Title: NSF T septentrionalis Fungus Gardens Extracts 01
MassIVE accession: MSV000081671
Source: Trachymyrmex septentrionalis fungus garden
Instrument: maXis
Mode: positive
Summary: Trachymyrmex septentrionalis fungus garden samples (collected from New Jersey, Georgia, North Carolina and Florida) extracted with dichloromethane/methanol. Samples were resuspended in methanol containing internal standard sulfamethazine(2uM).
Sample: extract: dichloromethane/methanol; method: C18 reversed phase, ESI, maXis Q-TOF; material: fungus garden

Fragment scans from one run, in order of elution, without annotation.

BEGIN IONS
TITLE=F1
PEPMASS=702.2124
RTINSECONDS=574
223.0639 34
225.0431 23
227.0235 9
281.0512 12
285.0078 31
297.0834 12
299.0625 35
300.0631 11
341.0202 19
342.0177 8
355.0690 100
356.0703 29
357.0688 21
359.0302 49
361.0232 12
371.1037 11
373.0799 12
429.0885 18
END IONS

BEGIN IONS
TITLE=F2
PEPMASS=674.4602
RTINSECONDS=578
211.0879 12
229.1426 13
250.1455 42
278.2515 13
293.1737 35
294.1331 76
312.1495 20
335.2203 28
345.2185 13
395.1438 13
397.2776 14
421.2599 77
502.3157 24
541.2422 13
614.4429 16
671.4896 57
672.4700 29
674.4622 100
END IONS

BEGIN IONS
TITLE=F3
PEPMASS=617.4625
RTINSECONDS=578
177.0871 100
177.1216 10
193.1175 10
234.0262 10
265.1728 30
276.1986 10
281.1704 23
282.1733 11
309.1978 18
310.2012 11
321.2468 11
337.2393 38
338.2310 19
345.2169 15
373.2068 18
391.2218 15
442.3210 17
615.4633 22
END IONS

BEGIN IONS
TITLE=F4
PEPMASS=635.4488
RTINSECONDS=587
194.9707 6
211.0951 7
223.0505 8
243.1444 7
337.2558 7
363.2605 9
409.1889 7
411.2076 7
449.2991 7
505.3199 9
505.3931 7
521.3058 20
523.3265 37
602.3809 8
615.4610 7
633.4268 28
633.5729 6
635.4478 100
END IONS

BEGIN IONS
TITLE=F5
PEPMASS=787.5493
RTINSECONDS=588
277.2201 5
305.0970 6
309.2592 5
313.2712 5
323.1644 5
369.0744 5
474.1607 5
489.2885 9
615.4053 8
636.4328 6
705.5456 33
706.5452 9
727.5186 50
728.5255 17
729.5228 11
784.5542 6
785.5508 9
787.5431 100
END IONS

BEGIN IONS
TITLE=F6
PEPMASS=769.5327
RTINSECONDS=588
254.1014 30
288.1610 17
317.2138 30
334.1627 30
335.1601 20
345.2148 23
384.2327 16
388.2422 31
389.2082 72
421.2558 66
477.3221 16
538.3726 38
602.4319 27
603.4431 18
605.4308 15
766.5575 20
767.5397 16
769.5300 100
END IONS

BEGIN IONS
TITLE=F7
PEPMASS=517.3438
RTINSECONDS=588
189.1608 3
198.0271 3
207.1708 3
251.0439 29
252.0515 13
253.1846 7
263.0582 3
307.1099 66
308.1096 7
309.1168 6
325.1161 6
363.1723 100
364.1727 19
365.1731 5
381.1813 3
407.2392 4
515.3547 4
515.4258 3
END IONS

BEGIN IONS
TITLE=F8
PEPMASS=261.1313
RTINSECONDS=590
251.9090 13
261.1317 100
END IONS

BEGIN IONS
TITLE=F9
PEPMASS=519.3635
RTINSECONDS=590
178.0968 7
189.1679 6
210.1544 5
216.0639 7
218.0341 5
235.1270 6
251.0479 20
270.0857 5
271.1947 8
275.9807 6
307.1125 19
363.1742 16
407.2394 38
408.2453 12
463.2965 8
503.4245 7
516.4791 7
519.3646 100
END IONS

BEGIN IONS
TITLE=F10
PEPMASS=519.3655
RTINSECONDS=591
201.0540 10
204.1445 7
219.1342 5
235.1683 5
263.1673 5
296.1114 5
309.1063 6
326.2016 7
345.9828 5
351.3408 7
359.3691 6
363.1593 5
407.2396 66
408.2494 16
409.2578 7
481.3367 6
517.3870 8
519.3637 100
END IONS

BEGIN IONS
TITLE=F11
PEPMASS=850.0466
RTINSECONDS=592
194.0974 3
300.0567 4
355.0714 15
356.0640 4
359.0215 8
371.1044 5
373.0785 5
423.2669 5
424.2594 4
433.2328 4
547.4454 4
557.4483 4
634.5801 4
720.4866 4
807.9990 100
808.9997 21
810.0262 9
847.5729 5
END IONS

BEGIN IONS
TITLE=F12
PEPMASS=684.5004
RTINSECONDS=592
210.0780 33
245.1180 14
280.1466 12
286.1876 15
305.1380 14
306.1269 13
307.1401 13
309.1294 25
314.1800 12
382.2240 37
383.2198 13
401.2350 19
494.3426 18
512.3675 13
519.3655 100
520.3705 38
624.4890 45
626.4804 12
END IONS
